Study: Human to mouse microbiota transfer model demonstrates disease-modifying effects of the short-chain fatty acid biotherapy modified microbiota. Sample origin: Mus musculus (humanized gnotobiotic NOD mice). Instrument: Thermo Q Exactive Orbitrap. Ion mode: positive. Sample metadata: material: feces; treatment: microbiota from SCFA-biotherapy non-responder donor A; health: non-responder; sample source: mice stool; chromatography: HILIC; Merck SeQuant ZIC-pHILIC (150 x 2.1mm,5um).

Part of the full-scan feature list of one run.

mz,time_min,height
490.4265,3.20,5.8e6
429.3733,3.26,1.0e7
569.4778,3.26,6.9e6
445.3683,3.34,6.1e6
420.3133,3.37,1.1e7
372.3112,3.43,5.3e7
355.2847,3.43,2.1e7
537.2873,3.44,7.0e6
351.2530,3.47,5.9e6
353.2690,3.49,1.6e7
299.2590,3.49,1.1e7
316.2850,3.49,1.1e7
370.2955,3.49,9.6e6
314.2693,3.49,9.6e6
281.2485,3.49,7.8e6
283.2637,3.49,7.7e6
263.2374,3.49,7.1e6
318.3009,3.49,6.3e6
295.2272,3.52,2.8e7
488.2759,3.52,1.9e7
277.2166,3.52,1.6e7
279.2323,3.55,4.1e7
393.2863,3.56,1.1e7
293.2116,3.56,6.8e6
330.2644,3.58,1.1e7
313.2378,3.64,7.1e6
280.2357,3.65,8.4e6
297.2428,3.67,6.1e7
490.2916,3.67,3.6e7
315.2533,3.68,8.7e7
332.2800,3.68,2.0e7
432.2385,3.68,6.8e6
224.1862,3.94,2.4e7
207.1596,3.95,4.8e7
585.2921,3.95,8.3e6
524.3715,4.03,8.0e6
496.3406,4.05,2.1e7
441.3731,4.05,1.0e7
348.2749,4.09,9.5e6
533.2965,4.09,7.3e6
455.2970,4.09,6.2e6
333.2641,4.14,7.7e6
422.3117,4.15,9.5e6
454.2936,4.17,2.7e7
440.2778,4.24,4.0e7
597.3657,4.26,2.1e7
595.3500,4.27,2.1e7
497.3448,4.29,6.4e6
426.2612,4.36,6.0e6
624.4473,4.39,8.5e6
245.1863,4.45,9.8e6
428.2650,4.45,7.6e6
456.3320,4.45,7.4e6
401.2076,4.60,9.7e6
231.1707,4.62,6.6e6
452.3124,4.66,8.5e6
460.2913,4.68,9.5e6
468.3077,4.69,1.3e7
541.2666,4.69,6.4e6
549.2929,4.71,8.6e6
518.3492,4.84,7.0e6
441.3731,4.84,6.4e6
624.4477,4.87,6.2e6
426.3219,4.92,2.4e7
460.2909,4.93,6.9e6
362.2540,4.96,1.3e7
549.2929,4.96,8.6e6
309.2063,4.96,6.6e6
639.3247,4.96,6.5e6
556.2983,4.98,1.2e7
541.2668,4.98,8.1e6
297.1446,4.99,2.6e7
373.2334,5.01,1.0e7
231.1707,5.01,9.6e6
351.1551,5.02,7.6e6
355.1868,5.07,6.3e6
306.1486,5.08,2.1e7
349.1516,5.12,1.7e7
457.3679,5.33,6.8e6
211.1334,5.34,6.1e6
624.4472,5.57,9.4e6
441.3730,5.59,1.3e7
401.2075,5.84,1.5e7
253.0709,5.84,1.3e7
184.0609,5.86,6.4e6
255.0866,5.90,8.5e6
380.1337,5.92,8.3e6
272.1128,5.93,1.2e7
310.1279,5.93,5.8e6
238.0713,5.95,1.1e7
114.0915,5.95,8.5e6
309.0865,5.95,8.0e6
352.1382,5.96,8.6e6
417.2024,6.05,6.4e6
271.0815,6.07,2.0e8
219.0867,6.07,1.2e7
127.0388,6.07,7.6e6
288.1080,6.11,5.5e7
312.1076,6.15,7.4e6
227.1027,6.18,7.4e6
212.0947,6.21,9.9e6
100.0757,6.25,2.2e8
114.0915,6.57,6.2e6
158.0815,6.75,6.0e6
100.0758,6.83,2.2e8
293.0633,6.86,2.9e7
199.1446,6.86,1.8e7
101.0791,6.86,1.4e7
123.0554,7.14,1.5e7
271.0606,7.46,7.3e6
340.2598,7.47,1.8e7
297.1447,7.52,1.7e7
426.3220,7.52,1.1e7
340.7615,7.55,7.0e6
453.3442,7.56,1.3e8
470.3710,7.56,3.0e7
496.3405,7.56,8.8e6
387.2495,7.56,5.8e6
679.5119,7.58,6.7e7
227.1759,7.58,3.5e7
475.3263,7.58,9.9e6
696.5386,7.58,9.1e6
306.1488,7.60,1.2e7
225.1238,7.60,9.6e6
271.0817,7.61,2.2e8
288.1084,7.61,6.9e7
440.2780,7.61,3.3e7
100.0758,7.61,3.0e7
454.2947,7.61,1.6e7
380.1340,7.61,9.5e6
401.2078,7.61,9.4e6
352.1389,7.61,6.0e6
294.0975,7.61,5.9e6
160.0973,7.63,2.9e8
303.1344,7.63,3.9e7
344.2800,7.63,3.8e7
417.2027,7.63,3.4e7
123.0555,7.63,3.3e7
142.0866,7.63,2.6e7
382.1496,7.63,2.4e7
260.1286,7.63,1.6e7
236.0924,7.63,1.4e7
297.1814,7.63,1.3e7
312.1082,7.63,1.2e7
324.1431,7.63,8.9e6
312.1431,7.63,8.6e6
322.1425,7.63,8.5e6
326.1585,7.63,8.2e6
127.0389,7.63,7.7e6
310.1285,7.63,7.6e6
206.1182,7.63,6.2e6
340.1379,7.63,5.8e6
468.3078,7.64,8.5e6
283.1655,7.64,8.0e6
541.2670,7.64,7.0e6
309.0872,7.66,1.3e7
349.1522,7.66,1.3e7
273.0976,7.69,2.4e7
203.1396,7.69,1.6e7
334.1649,7.69,1.0e7
211.1335,7.69,5.8e6
218.0929,7.70,8.1e6
271.0609,7.70,6.4e6
212.1036,7.72,1.8e7
233.1500,7.72,5.9e6
254.1027,7.73,1.7e7
200.0924,7.73,1.0e7
342.1539,7.73,1.0e7
238.1191,7.73,7.2e6
116.0708,7.75,4.0e7
222.0878,7.75,2.6e7
98.0602,7.75,2.0e7
180.0660,7.75,2.0e7
506.2792,7.75,9.5e6
190.1079,7.76,2.6e7
255.1456,7.76,1.5e7
229.1550,7.76,7.5e6
199.1083,7.78,1.3e7
258.1089,7.82,2.9e7
311.1606,7.82,6.3e6
224.1033,7.84,2.4e7
166.0867,7.84,1.2e7
206.0929,7.84,8.2e6
294.1332,7.84,7.9e6
184.0974,7.84,7.0e6
252.0868,7.84,6.9e6
213.0874,7.87,7.6e6
170.0928,7.88,1.0e7
288.1443,7.88,6.9e6
450.1609,7.90,2.5e7
240.1236,7.90,1.9e7
236.1033,7.90,8.0e6
151.0618,7.90,7.4e6
351.1682,7.93,6.3e6
253.1186,7.94,1.6e7
241.0712,7.94,1.6e7
124.0395,7.96,3.3e7
231.1063,7.97,9.8e6
238.1442,8.00,7.1e6
230.1027,8.02,8.9e7
